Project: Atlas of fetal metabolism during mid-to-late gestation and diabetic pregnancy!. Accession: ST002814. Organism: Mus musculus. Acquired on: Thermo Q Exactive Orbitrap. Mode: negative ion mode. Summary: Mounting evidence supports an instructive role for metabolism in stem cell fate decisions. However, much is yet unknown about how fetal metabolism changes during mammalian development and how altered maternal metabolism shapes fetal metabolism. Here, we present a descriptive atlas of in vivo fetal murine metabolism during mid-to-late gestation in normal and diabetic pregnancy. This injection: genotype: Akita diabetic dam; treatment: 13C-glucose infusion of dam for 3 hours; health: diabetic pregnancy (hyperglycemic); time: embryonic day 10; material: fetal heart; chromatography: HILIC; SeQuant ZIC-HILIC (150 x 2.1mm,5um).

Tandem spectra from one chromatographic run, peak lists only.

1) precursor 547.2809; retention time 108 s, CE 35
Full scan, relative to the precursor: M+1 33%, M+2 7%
strong (>30%): 485.281
weak (<5%): 53.921

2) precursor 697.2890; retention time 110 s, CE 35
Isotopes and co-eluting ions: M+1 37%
strong (>30%): 60.992
weak (<5%): 297.125

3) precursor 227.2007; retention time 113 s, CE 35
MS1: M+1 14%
strong (>30%): 227.201
weak (<5%): 209.165

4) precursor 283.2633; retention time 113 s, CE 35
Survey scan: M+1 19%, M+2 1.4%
strong (>30%): 283.263
weak (<5%): 283.124 283.195 283.388

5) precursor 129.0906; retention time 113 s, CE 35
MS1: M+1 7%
strong (>30%): 129.091
weak (<5%): 58.992

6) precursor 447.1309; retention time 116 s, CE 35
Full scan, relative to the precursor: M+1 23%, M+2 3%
strong (>30%): 121.028 165.018 447.133
medium (5-30%): 135.044
weak (<5%): 78.958

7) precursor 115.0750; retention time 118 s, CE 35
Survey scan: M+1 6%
strong (>30%): 115.075
weak (<5%): 66.957 86.077 111.040

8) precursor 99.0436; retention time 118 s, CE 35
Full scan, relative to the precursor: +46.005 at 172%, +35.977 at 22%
strong (>30%): 56.994 60.992
medium (5-30%): 57.033 71.049

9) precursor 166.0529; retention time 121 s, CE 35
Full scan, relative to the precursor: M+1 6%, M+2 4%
strong (>30%): 81.033 81.952 125.023 153.005
medium (5-30%): 124.038 125.059 125.096
weak (<5%): 71.012 97.064 150.008

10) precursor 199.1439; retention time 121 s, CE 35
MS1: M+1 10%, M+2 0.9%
strong (>30%): 181.133

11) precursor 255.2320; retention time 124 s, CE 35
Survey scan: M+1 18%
strong (>30%): 255.232
weak (<5%): 255.108 255.135 255.288

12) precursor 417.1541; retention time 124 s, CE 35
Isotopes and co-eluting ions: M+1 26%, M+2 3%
strong (>30%): 135.044

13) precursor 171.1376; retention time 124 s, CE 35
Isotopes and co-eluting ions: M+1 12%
strong (>30%): 171.138
weak (<5%): 59.012 71.049 73.028 79.956 96.959 107.049 109.064 111.080 127.029 127.038 127.075 127.111 128.049 130.086 144.044 153.091 153.102

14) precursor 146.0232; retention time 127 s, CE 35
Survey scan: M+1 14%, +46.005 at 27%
strong (>30%): 73.028 87.007 99.007 103.029 121.031
medium (5-30%): 59.012 68.994 71.012 85.028 96.989 103.036 131.015

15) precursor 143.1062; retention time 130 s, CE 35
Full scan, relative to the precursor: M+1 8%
strong (>30%): 143.106
weak (<5%): 99.080

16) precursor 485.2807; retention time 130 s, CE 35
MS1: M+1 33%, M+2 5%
strong (>30%): 485.281
weak (<5%): 53.919 53.921 469.248

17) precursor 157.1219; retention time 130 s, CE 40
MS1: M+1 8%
strong (>30%): 157.122
medium (5-30%): 113.096
weak (<5%): 57.033 59.012 71.049 79.006 83.048 85.028 85.064 90.970 95.049 97.064 99.044 111.080 113.059 116.070 125.023 139.075

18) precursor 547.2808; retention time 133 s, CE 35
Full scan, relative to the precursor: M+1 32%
strong (>30%): 485.281
weak (<5%): 53.921

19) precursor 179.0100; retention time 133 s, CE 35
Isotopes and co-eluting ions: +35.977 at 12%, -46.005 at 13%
strong (>30%): 148.999
medium (5-30%): 78.957 179.010

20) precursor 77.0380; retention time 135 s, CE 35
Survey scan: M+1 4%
strong (>30%): 67.991

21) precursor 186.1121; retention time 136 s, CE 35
strong (>30%): 125.096 186.112
medium (5-30%): 97.064 142.122
weak (<5%): 142.094 143.106 168.121

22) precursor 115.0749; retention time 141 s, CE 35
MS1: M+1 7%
strong (>30%): 115.075
medium (5-30%): 71.012
weak (<5%): 71.049 106.954

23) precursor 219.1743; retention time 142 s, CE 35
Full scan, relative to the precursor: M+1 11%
strong (>30%): 219.174
weak (<5%): 57.033 59.012 71.012 73.028 80.964 87.007 103.002 112.039 148.999 175.050 176.033

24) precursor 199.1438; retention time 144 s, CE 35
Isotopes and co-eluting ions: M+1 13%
strong (>30%): 181.133
medium (5-30%): 128.995 182.137

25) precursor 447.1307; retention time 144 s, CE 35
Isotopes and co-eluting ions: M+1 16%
strong (>30%): 121.028 165.018 447.132
weak (<5%): 78.957 135.044 149.000

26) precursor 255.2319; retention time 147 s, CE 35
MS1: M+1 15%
strong (>30%): 255.232
weak (<5%): 255.118

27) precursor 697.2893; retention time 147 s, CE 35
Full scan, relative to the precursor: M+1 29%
strong (>30%): 60.992
weak (<5%): 297.125 485.281

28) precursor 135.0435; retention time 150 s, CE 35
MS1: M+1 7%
strong (>30%): 91.054 135.044
medium (5-30%): 91.028 107.048
weak (<5%): 108.020 109.940

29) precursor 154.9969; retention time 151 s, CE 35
strong (>30%): 67.017 111.007
medium (5-30%): 111.043 154.997

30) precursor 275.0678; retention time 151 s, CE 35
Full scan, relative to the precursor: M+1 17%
strong (>30%): 62.963 93.033 151.015 275.068
medium (5-30%): 79.956 80.973 121.028 181.026

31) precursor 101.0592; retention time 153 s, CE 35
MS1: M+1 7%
strong (>30%): 57.033
medium (5-30%): 59.012 59.024 59.049 60.008

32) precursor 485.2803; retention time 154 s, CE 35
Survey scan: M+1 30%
strong (>30%): 485.281
weak (<5%): 53.918 53.921

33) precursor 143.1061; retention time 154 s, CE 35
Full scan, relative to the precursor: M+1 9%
strong (>30%): 143.106
weak (<5%): 57.033 59.012 73.028 85.028 97.064 99.043 99.080 125.059

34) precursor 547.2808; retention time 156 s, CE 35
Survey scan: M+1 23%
strong (>30%): 485.281
weak (<5%): 53.921

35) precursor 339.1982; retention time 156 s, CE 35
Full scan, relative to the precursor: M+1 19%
strong (>30%): 339.199
medium (5-30%): 183.010
weak (<5%): 72.992 216.010

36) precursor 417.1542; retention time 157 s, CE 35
strong (>30%): 135.044

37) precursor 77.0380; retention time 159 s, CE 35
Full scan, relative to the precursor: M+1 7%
strong (>30%): 51.932 54.754 55.186 56.462 56.860 66.187 68.355

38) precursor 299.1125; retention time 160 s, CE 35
strong (>30%): 135.044

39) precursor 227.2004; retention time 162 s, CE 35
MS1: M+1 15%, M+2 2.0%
strong (>30%): 227.201
weak (<5%): 183.137

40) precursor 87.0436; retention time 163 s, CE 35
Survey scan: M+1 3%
strong (>30%): 87.044
weak (<5%): 87.020 87.065

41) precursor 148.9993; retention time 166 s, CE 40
strong (>30%): 78.957 148.999
weak (<5%): 121.028

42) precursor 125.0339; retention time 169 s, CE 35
strong (>30%): 81.033 96.959 125.035
medium (5-30%): 80.049 82.029 97.028 110.036

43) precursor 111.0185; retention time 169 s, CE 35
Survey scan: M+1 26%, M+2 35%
strong (>30%): 67.017 111.019
medium (5-30%): 69.033
weak (<5%): 59.012 68.013 83.049

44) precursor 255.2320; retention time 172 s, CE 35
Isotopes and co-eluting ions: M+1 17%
strong (>30%): 255.232
weak (<5%): 255.116 255.177 255.339

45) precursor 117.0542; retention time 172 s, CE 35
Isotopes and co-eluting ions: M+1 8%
strong (>30%): 59.012 117.054
medium (5-30%): 71.049 73.028
weak (<5%): 60.992

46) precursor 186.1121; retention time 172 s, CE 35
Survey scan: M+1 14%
strong (>30%): 125.096 186.112
medium (5-30%): 87.044 97.064 142.122
weak (<5%): 143.106

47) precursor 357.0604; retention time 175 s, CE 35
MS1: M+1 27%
strong (>30%): 121.028
medium (5-30%): 181.064 225.055
weak (<5%): 283.264

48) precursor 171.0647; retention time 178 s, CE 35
strong (>30%): 147.055
medium (5-30%): 59.012 102.033 129.044 129.054 129.091 145.039
weak (<5%): 111.080 148.058

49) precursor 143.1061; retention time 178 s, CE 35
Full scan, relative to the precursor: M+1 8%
strong (>30%): 143.106
weak (<5%): 57.033 63.013 71.048 72.044 73.028 78.998 83.049 85.028 87.007 97.064 99.044 99.080 99.924 100.021 100.039 111.008 125.060

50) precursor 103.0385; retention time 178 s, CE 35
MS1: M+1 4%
strong (>30%): 57.033 103.039
weak (<5%): 59.012 60.008 101.023

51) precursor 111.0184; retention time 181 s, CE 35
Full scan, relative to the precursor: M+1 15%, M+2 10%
strong (>30%): 68.994 69.033
medium (5-30%): 85.028
weak (<5%): 85.921

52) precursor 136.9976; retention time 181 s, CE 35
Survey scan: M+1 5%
strong (>30%): 65.997 94.028 136.998
medium (5-30%): 65.013 93.044
weak (<5%): 93.008 93.033

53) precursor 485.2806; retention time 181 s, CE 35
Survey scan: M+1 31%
strong (>30%): 485.281
weak (<5%): 53.919 53.921

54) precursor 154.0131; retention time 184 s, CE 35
strong (>30%): 67.017 97.999 111.007 111.018
medium (5-30%): 67.037 81.020 83.012 111.027 111.043 111.080
weak (<5%): 83.049 108.144

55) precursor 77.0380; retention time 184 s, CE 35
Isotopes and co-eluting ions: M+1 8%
strong (>30%): 50.002 52.622 54.206 57.564 58.958 60.435 62.833 73.264

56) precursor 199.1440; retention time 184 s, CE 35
strong (>30%): 128.995 181.133
medium (5-30%): 58.992 68.994 97.999 111.080 116.070 146.986 155.070 155.106
weak (<5%): 182.136

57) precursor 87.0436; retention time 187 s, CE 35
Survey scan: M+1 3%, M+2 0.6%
strong (>30%): 87.044
weak (<5%): 87.007 87.022 87.068

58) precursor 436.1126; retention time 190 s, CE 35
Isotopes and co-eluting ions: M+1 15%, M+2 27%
strong (>30%): 217.003
medium (5-30%): 151.015 181.026 187.108 198.138 208.064 316.766

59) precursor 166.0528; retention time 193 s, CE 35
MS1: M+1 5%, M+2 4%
strong (>30%): 79.956 166.053
medium (5-30%): 68.994
weak (<5%): 80.964

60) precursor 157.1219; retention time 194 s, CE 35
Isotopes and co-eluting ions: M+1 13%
strong (>30%): 157.122
medium (5-30%): 86.060 112.039 113.059
weak (<5%): 58.028 59.012 69.033 83.049 84.044 88.085 90.970 96.098 97.064 113.095 139.039 139.075

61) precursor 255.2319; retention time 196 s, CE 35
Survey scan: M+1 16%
strong (>30%): 255.232
weak (<5%): 167.106

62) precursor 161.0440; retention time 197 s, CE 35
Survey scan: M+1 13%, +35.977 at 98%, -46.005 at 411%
strong (>30%): 119.024 136.006
medium (5-30%): 71.012 75.007 79.956 80.964 87.007 88.039 89.023 91.029 92.049 96.965 117.069 119.049 120.019 120.044 135.031 135.943

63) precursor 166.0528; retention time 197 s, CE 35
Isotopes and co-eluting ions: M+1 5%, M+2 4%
strong (>30%): 78.958 81.952 150.987
medium (5-30%): 69.033 81.033 81.044 81.959 82.959 83.012 94.028 97.028 124.039 125.022 125.034 125.059 125.096 151.002 153.005

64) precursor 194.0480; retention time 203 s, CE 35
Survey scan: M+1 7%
strong (>30%): 78.885 78.958 109.998 136.006 137.009 151.039 151.050 153.004 165.032
medium (5-30%): 66.034 94.029 114.935 124.006

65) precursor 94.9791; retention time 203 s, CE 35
strong (>30%): 76.968 94.979

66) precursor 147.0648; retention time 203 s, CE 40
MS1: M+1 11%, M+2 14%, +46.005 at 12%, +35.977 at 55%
strong (>30%): 59.012 101.059 147.065
medium (5-30%): 57.033 68.994 70.029 71.049 85.028 87.008 103.029

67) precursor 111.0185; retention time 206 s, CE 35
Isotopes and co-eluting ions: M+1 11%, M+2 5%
strong (>30%): 111.019
medium (5-30%): 67.017 68.013
weak (<5%): 50.948 69.033 79.956

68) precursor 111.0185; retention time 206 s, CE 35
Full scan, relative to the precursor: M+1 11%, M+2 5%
strong (>30%): 68.994 69.033
medium (5-30%): 71.012 85.028 96.007
weak (<5%): 62.965

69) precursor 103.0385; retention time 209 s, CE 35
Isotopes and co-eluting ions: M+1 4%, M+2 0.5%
strong (>30%): 57.033 59.012 103.038
weak (<5%): 60.008

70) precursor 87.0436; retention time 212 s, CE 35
strong (>30%): 87.044
weak (<5%): 59.012 59.984

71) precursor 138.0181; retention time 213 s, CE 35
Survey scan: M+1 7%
strong (>30%): 94.028 138.018
medium (5-30%): 95.024 111.936
weak (<5%): 108.020

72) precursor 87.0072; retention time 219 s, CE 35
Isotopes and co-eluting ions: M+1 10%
strong (>30%): 87.007
medium (5-30%): 59.012
weak (<5%): 62.511 65.713 76.803

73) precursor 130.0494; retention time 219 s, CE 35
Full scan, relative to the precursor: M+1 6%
strong (>30%): 88.039
medium (5-30%): 85.064 86.023 130.049
weak (<5%): 87.043

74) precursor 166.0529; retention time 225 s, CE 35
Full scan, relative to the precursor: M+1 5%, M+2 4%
strong (>30%): 81.952 125.096
medium (5-30%): 69.033 79.956 80.963 81.033 81.960 82.959 83.012 97.028 104.061 106.979 108.975 124.004 125.034 150.986 151.000 153.004
